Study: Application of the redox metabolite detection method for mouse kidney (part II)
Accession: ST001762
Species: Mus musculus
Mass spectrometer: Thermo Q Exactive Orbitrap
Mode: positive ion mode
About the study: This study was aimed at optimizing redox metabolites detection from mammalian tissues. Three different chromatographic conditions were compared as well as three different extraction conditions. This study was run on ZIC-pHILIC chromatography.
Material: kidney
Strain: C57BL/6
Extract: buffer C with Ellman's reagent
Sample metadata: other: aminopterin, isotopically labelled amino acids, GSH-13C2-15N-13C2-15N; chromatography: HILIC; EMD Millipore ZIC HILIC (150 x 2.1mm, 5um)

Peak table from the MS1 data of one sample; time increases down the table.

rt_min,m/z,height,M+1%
7.34,258.110,1.5e5,-
7.34,907.117,1.5e5,-
7.34,260.197,8.9e4,-
7.34,187.071,8.0e4,-
7.34,116.064,5.3e4,-
7.34,155.118,5.1e4,-
7.34,142.123,4.9e4,-
7.34,141.051,4.8e4,-
7.34,157.134,4.7e4,-
7.34,379.154,4.6e4,-
7.36,166.072,3.9e5,-
7.36,116.065,1.1e5,-
7.36,303.082,1.0e5,-
7.36,443.071,7.1e4,-
7.36,74.098,6.3e4,-
7.36,180.159,5.8e4,-
7.36,218.139,5.3e4,-
7.39,240.109,6.2e5,-
7.39,192.123,6.1e5,12
7.39,253.103,3.7e5,-
7.39,242.125,2.9e5,-
7.39,416.146,2.3e5,-
7.39,225.087,1.8e5,-
7.39,246.001,1.2e5,-
7.39,241.117,1.1e5,-
7.39,139.018,1.0e5,-
7.39,144.029,9.4e4,-
7.39,150.112,8.8e4,-
7.39,284.125,8.3e4,-
7.39,354.202,7.8e4,-
7.39,270.217,7.4e4,-
7.39,307.114,6.9e4,-
7.39,185.154,4.9e4,-
7.41,230.027,5.4e5,-
7.41,190.035,3.7e5,-
7.41,90.091,2.9e5,-
7.41,304.150,2.2e5,-
7.41,117.068,1.8e5,-
7.41,219.097,1.3e5,-
7.41,240.142,1.2e5,-
7.41,245.065,8.3e4,-
7.41,159.065,8.0e4,-
7.41,121.065,7.8e4,-
7.41,337.160,7.6e4,-
7.41,101.060,6.9e4,-
7.41,121.087,6.8e4,-
7.41,125.096,6.1e4,-
7.41,170.117,5.4e4,-
7.41,222.113,5.3e4,-
7.41,162.040,4.9e4,-
7.41,156.138,4.8e4,-
7.41,312.167,4.8e4,-
7.41,149.060,4.7e4,-
7.43,90.055,3.0e5,-
7.43,194.085,2.7e5,-
7.43,291.105,2.7e5,-
7.43,731.241,2.3e5,45
7.43,276.126,2.2e5,-
7.43,75.076,1.9e5,-
7.43,600.046,1.5e5,-
7.43,327.158,1.4e5,-
7.43,206.102,1.2e5,-
7.43,203.139,1.2e5,-
7.43,748.230,1.1e5,45
7.43,273.108,8.9e4,-
7.43,798.254,8.8e4,-
7.43,326.132,8.2e4,-
7.43,787.668,6.2e4,-
7.43,199.092,6.2e4,-
7.43,615.185,6.2e4,-
7.43,194.048,6.1e4,-
7.43,684.203,5.3e4,-
7.43,219.019,5.2e4,-
7.43,248.113,5.0e4,-
7.43,197.154,4.7e4,-
7.46,155.043,5.5e5,-
7.46,578.064,4.4e5,20
7.46,121.081,3.2e5,-
7.46,217.082,1.9e5,-
7.46,588.111,1.3e5,-
7.46,279.031,8.1e4,-
7.46,247.092,6.9e4,-
7.46,226.045,6.5e4,-
7.46,117.077,5.8e4,-
7.46,328.198,5.8e4,-
7.48,119.049,1.9e5,-
7.51,307.065,3.2e5,-
7.51,145.100,2.3e5,-
7.51,147.044,2.2e5,-
7.51,178.119,2.0e5,-
7.51,115.123,1.7e5,-
7.51,323.039,1.3e5,-
7.51,797.251,1.1e5,-
7.51,400.146,1.0e5,-
7.51,211.105,9.0e4,-
7.51,215.158,7.9e4,-
7.51,233.175,5.6e4,-
7.51,458.104,5.6e4,-
7.51,129.091,5.6e4,-
7.51,115.095,5.4e4,-
7.51,268.190,5.4e4,-
7.51,91.054,5.1e4,-
7.53,285.083,4.3e5,-
7.53,175.058,3.6e5,-
7.53,123.044,3.5e5,-
7.53,174.085,2.7e5,-
7.53,153.041,2.7e5,-
7.53,330.141,1.9e5,-
7.53,191.105,1.6e5,-
7.53,491.090,9.2e4,-
7.53,127.075,8.2e4,-
7.53,152.071,7.4e4,-
7.53,385.118,5.0e4,-
7.56,118.123,1.0e5,-
7.56,164.055,6.4e4,-
7.56,130.068,5.3e4,-
7.56,278.269,5.1e4,-
7.58,241.154,4.5e5,16
7.58,213.123,1.2e5,-
7.58,293.135,1.1e5,-
7.58,198.113,6.2e4,-
7.58,126.091,4.9e4,-
7.61,334.186,4.7e5,15
7.61,269.149,4.5e5,15
7.61,218.113,2.6e5,-
7.61,449.039,1.8e5,-
7.61,302.160,1.7e5,-
7.61,210.089,1.6e5,-
7.61,250.051,1.6e5,-
7.61,251.988,1.5e5,-
7.61,402.169,1.5e5,36
7.61,150.076,1.4e5,-
7.61,183.078,1.1e5,-
7.61,233.149,9.7e4,-
7.61,270.110,8.9e4,-
7.61,296.073,7.9e4,-
7.61,267.137,7.4e4,-
7.61,611.185,5.9e4,-
7.61,252.078,5.3e4,-
7.61,230.122,4.9e4,-
7.63,156.029,2.4e5,-
7.63,420.198,1.5e5,-
7.63,291.118,1.4e5,-
7.63,557.103,1.1e5,-
7.63,329.061,6.5e4,-
7.63,180.159,5.0e4,-
7.63,253.180,4.9e4,-
7.63,232.169,4.9e4,-
7.66,331.161,8.8e4,-
7.66,633.015,8.5e4,-
7.66,450.023,5.9e4,-
7.66,340.268,5.7e4,-
7.66,424.151,4.9e4,-
7.66,101.060,4.6e4,-
7.68,275.160,6.2e5,14
7.68,260.160,2.2e5,-
7.68,274.103,1.0e5,-
7.68,232.091,5.1e4,-
7.71,189.087,5.9e5,10
7.71,419.991,5.9e5,-
7.71,255.134,3.7e5,-
7.71,276.144,3.1e5,-
7.71,314.182,2.9e5,-
7.71,219.134,2.4e5,-
7.71,214.118,2.3e5,-
7.71,435.965,9.3e4,-
7.71,175.043,6.7e4,-
7.71,374.063,5.9e4,-
7.71,134.081,5.9e4,-
7.71,205.086,5.8e4,-
7.71,277.176,5.8e4,-
7.71,192.168,5.6e4,-
7.71,193.054,5.3e4,-
7.71,479.091,4.6e4,-
7.73,279.101,5.8e5,-
7.73,144.066,2.9e5,-
7.73,250.188,7.3e4,-
7.73,132.066,6.5e4,-
7.76,230.102,2.3e5,-
7.76,288.144,1.3e5,-
7.76,358.016,8.5e4,-
7.76,142.050,7.6e4,-
7.76,177.091,6.9e4,-
7.76,286.140,6.5e4,-
7.78,209.003,3.4e5,-
7.78,751.046,2.0e5,-
7.78,231.170,1.8e5,-
7.78,242.114,1.4e5,-
7.78,422.028,1.1e5,-
7.78,699.209,1.1e5,-
7.78,260.053,9.2e4,-
7.78,816.992,8.1e4,-
7.78,422.088,7.6e4,-
7.78,248.016,7.4e4,-
7.78,137.060,6.7e4,-
7.78,902.813,5.8e4,-
7.81,237.108,5.6e5,-
7.81,122.081,5.6e5,-
7.81,132.102,5.0e5,-
7.81,697.211,3.0e5,-
7.81,277.199,2.3e5,-
7.81,773.028,2.3e5,-
7.81,214.091,2.1e5,-
7.81,238.092,1.8e5,-
7.81,246.108,1.1e5,-
7.81,669.179,1.1e5,-
7.81,261.121,1.1e5,-
7.81,420.994,1.0e5,-
7.81,276.048,9.0e4,-
7.81,287.124,8.3e4,-
7.81,357.283,7.4e4,-
7.83,242.066,2.1e5,-
7.83,191.066,1.7e5,-
7.83,545.460,1.4e5,-
7.83,234.185,1.2e5,-
7.83,188.176,1.2e5,-
7.83,260.197,1.2e5,-
7.83,302.134,8.6e4,-
7.86,260.074,4.1e5,-
7.86,220.081,3.9e5,-
7.86,102.091,3.2e5,-
7.86,418.157,3.0e5,-
7.86,190.144,1.8e5,-
7.86,143.107,1.5e5,-
7.88,325.143,1.5e5,-
7.88,260.149,1.4e5,-
7.88,774.029,1.3e5,-
7.90,173.092,4.3e5,-
7.90,248.124,4.0e5,-
7.90,421.085,3.6e5,-
7.90,262.128,2.0e5,-
7.90,243.108,1.7e5,-
7.90,409.182,1.3e5,-
7.93,160.140,3.6e5,-
7.93,244.129,3.2e5,-
7.93,249.108,2.5e5,-
7.93,169.035,2.3e5,-
7.93,161.832,2.0e5,-
7.93,225.048,1.9e5,-
7.93,173.056,1.9e5,-
7.93,85.028,1.7e5,-
7.93,149.117,1.7e5,-
7.93,383.094,1.5e5,-
7.93,146.045,1.5e5,-
7.93,162.395,1.4e5,-
7.93,415.979,1.0e5,-
7.93,91.769,9.4e4,-
7.95,155.107,1.6e5,-
7.95,160.188,1.6e5,-
7.95,235.169,1.6e5,-
7.95,171.096,1.5e5,-
7.98,162.093,5.7e5,-
7.98,810.132,5.3e5,33
7.98,737.987,2.8e5,-
7.98,272.999,2.3e5,-
7.98,407.110,1.9e5,-
7.98,261.242,1.3e5,-
7.98,115.075,8.8e4,-
8.00,694.025,5.7e5,33
8.00,162.166,4.9e5,-
8.00,259.129,4.2e5,-
8.00,289.139,3.8e5,-
8.00,172.133,3.6e5,-
8.00,702.949,2.3e5,-
8.00,174.128,2.1e5,-
8.00,270.108,1.8e5,-
8.00,317.170,1.6e5,-
8.00,376.196,1.4e5,-
8.00,287.221,1.1e5,-
8.00,713.067,1.0e5,-
8.03,334.139,4.4e5,-
8.03,246.145,3.8e5,-
8.03,332.170,3.4e5,-
8.03,161.130,3.4e5,-
8.03,279.159,2.7e5,-
8.03,172.067,2.0e5,-
8.03,434.335,2.0e5,-
8.03,103.039,1.8e5,-
8.03,358.958,1.3e5,-
8.03,415.951,1.2e5,-
8.03,793.593,9.3e4,-
8.05,144.102,6.2e5,-
8.05,160.126,5.4e5,-
8.05,136.062,3.8e5,-
8.05,197.089,2.1e5,-
8.05,521.013,1.9e5,-
8.05,314.171,1.8e5,-
8.05,178.107,1.7e5,-
8.05,302.990,1.3e5,-
8.05,230.102,1.2e5,-
8.05,610.184,1.1e5,-
8.05,134.027,7.7e4,-
8.08,658.986,3.1e5,-
8.08,274.187,2.5e5,-
8.08,318.990,2.1e5,-
8.08,120.011,1.7e5,-
8.08,364.153,1.6e5,-
8.08,112.076,1.3e5,-
8.08,414.986,1.3e5,-
8.08,263.000,1.2e5,-
8.08,219.134,1.1e5,-
8.08,322.997,1.0e5,-
8.10,229.957,2.7e5,-
8.10,303.118,2.4e5,-
8.10,403.232,1.2e5,-
8.10,285.013,1.2e5,-
8.12,323.012,6.2e5,-
8.12,680.968,5.7e5,-
8.12,365.143,5.3e5,16
8.12,565.999,4.3e5,28
8.12,370.172,4.1e5,-
8.12,364.063,2.3e5,-
8.12,203.103,2.3e5,-
8.12,292.115,1.7e5,-
8.12,277.175,1.6e5,-
8.12,366.177,1.5e5,-
8.12,619.164,1.5e5,-
8.12,378.943,1.5e5,-
8.12,302.087,1.4e5,-
8.12,682.963,1.2e5,-
8.12,782.568,1.2e5,-
8.12,211.947,1.1e5,-
8.12,204.098,1.1e5,-
8.12,363.972,1.0e5,-
8.12,242.113,9.9e4,-
8.12,464.373,9.6e4,-
8.12,153.091,8.8e4,-
8.12,172.170,8.4e4,-
8.12,317.149,7.6e4,-
8.12,207.098,7.0e4,-
8.12,155.045,6.7e4,-
8.12,250.188,6.6e4,-
8.15,314.207,3.0e5,-
8.15,388.152,2.6e5,-
8.15,344.090,1.9e5,-
8.15,565.056,1.8e5,-
8.15,163.075,1.7e5,-
8.15,758.569,1.6e5,-
8.15,274.110,1.6e5,-
8.15,318.166,1.4e5,-
8.15,407.269,1.3e5,-
8.15,217.082,1.1e5,-
8.15,545.460,1.0e5,-
8.15,98.984,8.7e4,-
8.15,192.138,8.6e4,-
8.15,139.018,8.1e4,-
8.15,172.097,7.8e4,-
8.15,659.987,7.4e4,-
8.15,234.185,7.0e4,-
8.15,180.159,6.5e4,-
8.15,322.295,5.6e4,-
8.15,123.117,5.3e4,-
8.15,106.086,5.1e4,-
8.17,349.091,7.6e4,-
8.17,173.021,6.8e4,-
8.17,175.043,6.3e4,-
8.20,203.139,3.4e5,-
8.20,130.086,1.2e5,-
8.20,186.149,1.1e5,-
8.20,147.029,7.1e4,-
8.20,369.428,6.5e4,-
8.20,232.169,5.4e4,-
8.20,605.058,4.7e4,-
8.22,284.124,2.3e5,-
8.22,245.113,1.3e5,-
8.22,388.173,1.2e5,-
8.22,276.156,1.2e5,-
8.22,597.080,1.1e5,-
8.22,127.050,9.6e4,-
8.22,538.163,8.2e4,-
8.22,489.398,6.4e4,-
8.22,145.170,6.3e4,-
8.25,275.123,3.0e5,26
8.25,350.138,2.6e5,-
8.25,246.181,1.9e5,-
8.25,545.049,1.8e5,-
8.25,381.117,1.3e5,-
8.25,260.124,1.3e5,-
8.25,410.136,1.2e5,-
8.25,87.044,1.2e5,-
8.25,209.153,9.4e4,-
8.25,178.131,7.7e4,-
8.25,320.182,7.5e4,-
8.25,203.015,7.1e4,-
8.25,244.191,5.5e4,-
8.25,183.102,5.0e4,-
8.25,666.131,4.9e4,-
8.27,499.107,4.9e5,18
8.27,227.114,4.8e5,-
8.27,387.019,3.0e5,-
8.27,343.107,1.6e5,-
8.27,386.167,1.6e5,-
8.27,230.121,9.1e4,-
8.27,404.097,7.8e4,-
8.27,473.110,7.7e4,-
8.27,297.106,7.4e4,-
8.27,380.241,6.8e4,-
8.27,221.111,5.9e4,-
8.30,596.077,5.5e5,-
8.30,396.120,2.2e5,-
